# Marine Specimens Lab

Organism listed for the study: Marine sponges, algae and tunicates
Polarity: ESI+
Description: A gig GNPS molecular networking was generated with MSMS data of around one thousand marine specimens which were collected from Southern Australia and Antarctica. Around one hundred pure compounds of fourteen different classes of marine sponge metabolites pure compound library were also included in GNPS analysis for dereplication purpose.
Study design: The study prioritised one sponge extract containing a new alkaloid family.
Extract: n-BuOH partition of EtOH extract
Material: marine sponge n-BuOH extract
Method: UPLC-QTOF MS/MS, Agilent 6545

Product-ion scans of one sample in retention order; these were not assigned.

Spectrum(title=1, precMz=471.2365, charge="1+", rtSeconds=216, moz=[68.004, 70.022, 86.014, 95.036, 102.016, 103.022, 105.018, 110.023, 113.019, 121.045, 137.086, 138.003, 160.064, 163.978, 172.929, 175.094, 191.969, 198.021, 260.980, 261.985, 262.980, 278.997], intensity=[5, 26, 11, 5, 5, 5, 4, 6, 4, 4, 3, 6, 4, 5, 4, 4, 4, 4, 100, 17, 4, 6])

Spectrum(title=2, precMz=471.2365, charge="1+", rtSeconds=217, moz=[68.006, 70.023, 81.024, 86.014, 95.037, 102.017, 110.024, 112.039, 116.994, 128.034, 133.023, 165.002, 172.931, 179.973, 221.037, 223.061, 260.984, 261.988, 262.993, 278.993, 298.195, 416.262], intensity=[12, 36, 5, 29, 12, 4, 4, 6, 5, 5, 9, 4, 4, 4, 4, 5, 100, 15, 5, 21, 4, 5])

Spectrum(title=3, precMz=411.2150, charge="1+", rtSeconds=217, moz=[69.025, 91.009, 93.021, 95.039, 107.037, 110.056, 150.998, 151.987, 153.008, 161.005, 161.075, 161.992, 173.074, 180.011, 204.011, 206.023, 219.056, 221.072, 222.074, 223.060, 241.046, 259.084], intensity=[10, 5, 7, 16, 11, 5, 26, 5, 4, 4, 4, 5, 4, 5, 51, 8, 5, 100, 12, 5, 4, 5])

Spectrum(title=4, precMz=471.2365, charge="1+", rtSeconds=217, moz=[67.010, 68.006, 70.022, 86.015, 95.036, 101.024, 110.024, 113.048, 123.069, 138.002, 163.093, 191.123, 216.992, 217.990, 220.006, 232.981, 246.970, 260.983, 261.983, 278.990, 279.118, 358.151], intensity=[10, 11, 38, 18, 7, 5, 7, 5, 5, 6, 5, 6, 5, 4, 4, 4, 7, 100, 22, 12, 7, 4])

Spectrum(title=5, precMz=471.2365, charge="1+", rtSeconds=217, moz=[68.006, 70.022, 71.023, 83.038, 86.015, 102.017, 112.035, 133.971, 172.930, 189.006, 189.110, 191.124, 193.985, 195.060, 204.015, 214.998, 247.024, 260.983, 261.987, 262.983, 278.995, 279.120], intensity=[9, 56, 6, 12, 25, 6, 7, 7, 10, 6, 6, 12, 6, 6, 6, 8, 8, 100, 20, 6, 14, 6])

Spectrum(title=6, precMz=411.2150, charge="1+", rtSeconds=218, moz=[55.014, 67.010, 71.041, 81.025, 93.023, 95.039, 97.053, 107.038, 109.052, 119.034, 121.053, 140.018, 150.998, 153.013, 154.002, 165.994, 189.111, 204.012, 221.075, 222.062, 223.090, 236.074], intensity=[8, 9, 8, 20, 9, 100, 9, 13, 15, 11, 26, 16, 33, 25, 11, 13, 9, 13, 91, 17, 66, 8])

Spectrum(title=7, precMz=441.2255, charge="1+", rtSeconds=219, moz=[57.033, 71.039, 93.026, 95.039, 107.037, 121.052, 125.045, 147.023, 150.948, 181.025, 188.955, 191.121, 248.069, 251.029, 271.003, 274.120, 284.112, 300.075, 317.046, 380.211, 395.141, 425.148], intensity=[60, 58, 50, 67, 100, 41, 44, 35, 64, 53, 38, 82, 54, 57, 67, 45, 44, 36, 60, 48, 73, 47])

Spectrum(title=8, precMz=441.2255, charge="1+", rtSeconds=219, moz=[70.020, 71.045, 86.049, 88.068, 95.037, 105.018, 109.053, 109.988, 119.035, 121.049, 150.946, 151.983, 163.092, 179.990, 239.087, 248.028, 252.029, 283.052, 365.151, 371.010, 395.129, 397.186], intensity=[80, 56, 71, 52, 80, 87, 81, 54, 76, 67, 99, 81, 81, 58, 100, 78, 90, 71, 65, 62, 83, 85])

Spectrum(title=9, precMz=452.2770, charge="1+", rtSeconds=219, moz=[70.020, 82.026, 83.037, 95.035, 112.034, 119.033, 146.030, 175.027, 232.034, 240.001, 244.038, 245.042, 258.056, 260.032, 261.042, 261.067, 265.098, 266.007, 280.954, 323.092, 348.151, 426.202], intensity=[56, 11, 6, 7, 5, 22, 10, 5, 9, 7, 100, 16, 9, 10, 8, 11, 9, 10, 5, 6, 6, 5])

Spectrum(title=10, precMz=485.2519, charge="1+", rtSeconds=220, moz=[55.012, 88.064, 95.039, 114.013, 114.051, 135.064, 149.998, 172.934, 191.121, 192.960, 233.046, 243.016, 248.983, 263.000, 264.006, 274.998, 276.002, 293.010, 293.139, 297.997, 439.162, 467.248], intensity=[10, 9, 17, 29, 11, 10, 9, 14, 12, 11, 12, 10, 19, 14, 23, 100, 26, 18, 12, 13, 13, 9])

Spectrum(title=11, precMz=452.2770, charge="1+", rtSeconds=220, moz=[70.021, 104.056, 112.039, 114.052, 140.857, 191.124, 201.032, 203.130, 217.984, 222.065, 231.009, 232.035, 235.084, 236.067, 244.040, 245.039, 260.037, 263.996, 265.081, 297.078, 298.086, 435.210], intensity=[15, 8, 9, 9, 7, 7, 8, 19, 7, 7, 7, 10, 7, 11, 100, 14, 10, 6, 7, 10, 11, 7])

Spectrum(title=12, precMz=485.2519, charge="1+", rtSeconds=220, moz=[68.007, 70.020, 81.024, 119.033, 149.998, 172.931, 183.005, 222.915, 230.045, 232.048, 248.990, 263.002, 274.999, 275.999, 278.006, 278.022, 291.024, 293.008, 293.092, 330.149, 367.122, 454.179], intensity=[6, 14, 5, 7, 8, 17, 5, 6, 6, 9, 9, 19, 100, 23, 13, 8, 5, 24, 5, 4, 7, 6])

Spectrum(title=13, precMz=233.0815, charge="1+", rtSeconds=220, moz=[55.014, 72.985, 76.993, 77.999, 81.021, 91.007, 92.014, 93.019, 93.027, 103.006, 105.018, 115.004, 116.012, 120.001, 121.011, 127.004, 128.982, 130.998, 145.008, 155.001, 159.992, 189.999], intensity=[21, 14, 43, 13, 13, 92, 14, 16, 16, 38, 14, 100, 45, 15, 16, 45, 19, 24, 13, 20, 16, 16])

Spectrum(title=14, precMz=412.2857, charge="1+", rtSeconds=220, moz=[71.044, 93.021, 95.037, 107.036, 119.035, 120.039, 123.989, 133.048, 135.064, 138.003, 150.996, 151.982, 165.997, 194.062, 204.010, 206.025, 221.072, 222.060, 223.061, 223.088, 236.071, 288.104], intensity=[17, 26, 25, 32, 55, 28, 31, 20, 16, 21, 16, 23, 19, 31, 36, 59, 100, 62, 21, 21, 47, 31])

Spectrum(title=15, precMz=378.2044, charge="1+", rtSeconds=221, moz=[69.026, 83.004, 83.042, 95.001, 119.034, 129.061, 147.064, 155.999, 159.985, 162.081, 164.096, 175.972, 181.051, 187.975, 190.105, 190.992, 203.121, 206.238, 228.016, 241.096, 249.129, 353.152], intensity=[13, 26, 13, 14, 14, 10, 14, 10, 18, 19, 10, 36, 10, 100, 11, 23, 14, 20, 17, 12, 10, 19])

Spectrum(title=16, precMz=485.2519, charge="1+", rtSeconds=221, moz=[67.008, 70.020, 86.048, 88.063, 94.027, 95.040, 112.002, 114.015, 121.050, 135.063, 175.992, 207.062, 211.018, 220.046, 231.029, 245.985, 250.021, 274.998, 276.000, 293.012, 293.122, 296.019], intensity=[8, 9, 9, 12, 10, 10, 10, 13, 11, 10, 10, 12, 8, 14, 9, 12, 11, 100, 36, 14, 10, 7])

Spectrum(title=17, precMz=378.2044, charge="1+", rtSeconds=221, moz=[55.014, 81.028, 103.995, 105.022, 107.042, 130.012, 162.033, 163.092, 166.962, 176.064, 184.080, 187.070, 187.978, 188.986, 201.990, 247.067, 253.022, 260.003, 282.064, 326.056, 335.011, 361.040], intensity=[15, 21, 16, 17, 14, 30, 19, 25, 23, 16, 21, 14, 100, 41, 36, 18, 14, 37, 30, 16, 10, 10])

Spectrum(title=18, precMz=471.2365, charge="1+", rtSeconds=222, moz=[68.007, 70.022, 71.016, 81.023, 86.015, 110.020, 114.053, 135.068, 165.998, 169.053, 191.124, 193.009, 204.011, 246.968, 260.984, 261.989, 262.991, 266.007, 278.999, 281.082, 380.969, 438.210], intensity=[13, 59, 4, 5, 31, 5, 8, 8, 7, 4, 11, 4, 6, 6, 100, 9, 7, 5, 18, 7, 5, 7])

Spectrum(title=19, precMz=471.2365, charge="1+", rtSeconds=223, moz=[68.006, 70.023, 86.012, 86.998, 87.008, 95.003, 95.040, 109.053, 135.065, 165.994, 176.019, 194.960, 204.010, 224.046, 247.004, 256.013, 260.982, 261.988, 279.002, 282.011, 350.160, 355.164], intensity=[18, 87, 20, 9, 10, 7, 17, 16, 10, 7, 13, 8, 16, 9, 9, 8, 100, 25, 9, 6, 7, 10])

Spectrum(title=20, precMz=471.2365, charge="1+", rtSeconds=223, moz=[68.007, 70.021, 79.013, 86.015, 95.039, 102.016, 107.036, 110.020, 112.036, 116.020, 133.047, 143.063, 192.127, 204.014, 217.992, 235.961, 244.004, 248.028, 260.982, 261.984, 277.993, 278.991], intensity=[22, 91, 7, 30, 7, 15, 8, 17, 11, 8, 7, 8, 10, 9, 9, 9, 9, 9, 100, 10, 8, 10])

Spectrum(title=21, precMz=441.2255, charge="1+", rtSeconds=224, moz=[69.025, 70.020, 79.979, 81.023, 86.037, 88.066, 95.037, 119.033, 162.982, 166.975, 187.098, 190.117, 191.130, 203.018, 209.079, 214.026, 216.007, 218.024, 219.003, 244.001, 250.086, 257.091], intensity=[58, 36, 45, 43, 27, 72, 37, 100, 27, 28, 26, 28, 29, 34, 26, 27, 31, 49, 43, 41, 25, 29])

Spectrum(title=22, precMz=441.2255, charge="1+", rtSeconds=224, moz=[57.029, 67.011, 72.037, 86.051, 88.065, 93.024, 95.038, 119.036, 121.054, 122.053, 123.036, 135.062, 150.947, 165.024, 174.080, 176.100, 195.984, 222.051, 224.059, 251.021, 292.086, 398.194], intensity=[69, 37, 49, 41, 38, 35, 65, 100, 92, 35, 74, 29, 31, 39, 49, 30, 32, 44, 36, 56, 43, 29])

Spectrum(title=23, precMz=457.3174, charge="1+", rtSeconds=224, moz=[57.027, 70.021, 71.024, 86.025, 95.037, 107.035, 112.036, 114.051, 121.050, 135.067, 191.124, 192.009], intensity=[2, 100, 7, 3, 3, 2, 15, 10, 5, 2, 4, 2])

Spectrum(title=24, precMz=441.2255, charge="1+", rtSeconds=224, moz=[69.024, 71.044, 81.024, 86.046, 88.065, 95.037, 107.038, 121.050, 130.014, 135.064, 149.962, 189.107, 201.973, 213.998, 217.012, 241.062, 252.069, 274.996, 313.044, 321.108, 395.129, 423.152], intensity=[35, 32, 31, 31, 67, 100, 51, 58, 55, 27, 61, 49, 62, 44, 68, 33, 27, 40, 38, 33, 36, 29])

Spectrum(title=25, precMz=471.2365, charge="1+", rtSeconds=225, moz=[70.021, 71.042, 86.012, 94.024, 102.016, 112.041, 119.036, 128.018, 129.018, 138.083, 149.026, 219.999, 230.056, 231.024, 260.981, 261.985, 262.071, 278.992, 279.112, 280.020, 330.168, 414.215], intensity=[53, 4, 18, 5, 7, 8, 7, 8, 7, 5, 4, 5, 5, 4, 100, 12, 4, 17, 5, 5, 5, 5])

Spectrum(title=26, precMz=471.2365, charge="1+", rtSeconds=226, moz=[59.016, 68.005, 69.025, 70.022, 74.052, 81.025, 83.037, 86.014, 95.039, 104.063, 110.019, 114.050, 117.000, 149.082, 151.983, 175.030, 178.001, 218.967, 260.984, 261.983, 262.985, 278.992], intensity=[10, 7, 6, 28, 5, 7, 6, 25, 5, 5, 6, 8, 5, 5, 6, 5, 5, 5, 100, 8, 6, 22])

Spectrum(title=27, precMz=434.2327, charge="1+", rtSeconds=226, moz=[55.012, 59.017, 70.026, 112.985, 130.960, 163.092, 187.978, 188.977, 191.123, 192.013, 215.970, 216.971, 225.987, 243.026, 244.007, 244.035, 245.010, 246.013, 247.043, 255.054, 258.051, 385.210], intensity=[6, 7, 5, 7, 9, 5, 32, 7, 6, 6, 80, 18, 6, 8, 13, 12, 100, 19, 11, 6, 5, 7])

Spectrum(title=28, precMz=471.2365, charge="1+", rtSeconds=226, moz=[68.006, 70.021, 83.018, 86.013, 86.997, 95.035, 102.016, 110.025, 112.035, 116.015, 119.033, 172.930, 175.018, 189.111, 203.121, 209.002, 221.030, 231.059, 260.981, 261.981, 262.983, 278.993], intensity=[20, 42, 5, 17, 5, 8, 14, 4, 5, 7, 5, 5, 5, 5, 5, 5, 8, 4, 100, 16, 8, 35])

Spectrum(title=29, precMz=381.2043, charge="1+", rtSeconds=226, moz=[55.013, 56.008, 69.028, 93.020, 95.036, 97.054, 115.026, 119.032, 135.065, 145.008, 173.088, 173.958, 188.956, 189.968, 190.988, 191.044, 203.129, 247.087, 284.186, 309.124, 326.125, 339.137], intensity=[37, 28, 26, 20, 54, 26, 23, 22, 24, 24, 33, 21, 100, 20, 21, 18, 20, 29, 19, 24, 27, 23])

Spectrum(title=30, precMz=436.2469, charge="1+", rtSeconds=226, moz=[69.025, 81.023, 130.956, 187.977, 188.980, 199.977, 200.980, 215.972, 216.974, 217.046, 217.977, 218.019, 219.101, 228.951, 245.010, 246.018, 247.049, 267.989, 272.126, 314.104, 393.200, 394.233], intensity=[6, 6, 6, 36, 13, 13, 6, 98, 17, 5, 7, 6, 9, 6, 100, 24, 9, 10, 5, 5, 5, 5])
